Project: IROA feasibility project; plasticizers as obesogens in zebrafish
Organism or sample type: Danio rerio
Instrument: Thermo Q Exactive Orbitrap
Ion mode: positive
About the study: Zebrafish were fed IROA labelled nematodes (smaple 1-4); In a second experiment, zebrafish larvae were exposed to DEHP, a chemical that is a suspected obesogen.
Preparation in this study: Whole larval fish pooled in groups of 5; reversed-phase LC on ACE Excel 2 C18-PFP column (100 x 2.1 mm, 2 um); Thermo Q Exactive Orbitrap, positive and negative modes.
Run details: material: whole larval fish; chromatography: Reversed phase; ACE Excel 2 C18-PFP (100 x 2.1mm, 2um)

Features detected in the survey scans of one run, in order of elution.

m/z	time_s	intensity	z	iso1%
289.273	904	1.2e5	1	19
306.299	904	9.5e4	1	19
301.215	904	6.0e4	1	22
299.256	905	9.8e4	1	21
255.232	906	4.6e4	1	17
85.076	907	1.1e5	-	-
349.201	908	2.0e5	1	23
371.182	908	1.5e5	1	23
366.226	908	8.6e4	1	20
781.547	908	4.6e4	-	-
90.526	908	1.3e5	-	-
84.058	908	5.0e4	-	-
81.520	909	5.3e4	-	-
85.076	910	1.2e5	-	-
300.289	911	1.8e5	1	21
80.948	911	5.2e4	-	-
253.288	911	5.3e4	-	-
90.526	912	1.2e5	-	-
403.247	912	4.9e4	1	27
125.096	913	3.0e5	1	8
443.238	913	1.3e5	1	29
438.283	913	9.0e4	1	27
143.106	913	6.6e4	-	-
85.076	914	8.1e4	-	-
221.153	914	1.2e5	1	17
407.278	915	3.5e5	1	26
429.261	916	1.8e5	1	27
88.076	916	1.2e5	-	-
85.076	917	6.9e4	-	-
85.076	918	1.7e5	-	-
90.526	919	1.1e5	-	-
394.353	921	5.9e4	1	23
85.076	922	1.5e5	-	-
85.076	924	1.3e5	-	-
90.526	925	1.1e5	-	-
85.076	925	1.9e5	-	-
99.055	925	1.2e5	1	6
81.045	925	1.1e5	-	-
119.086	926	2.4e5	1	11
338.342	926	5.2e4	1	26
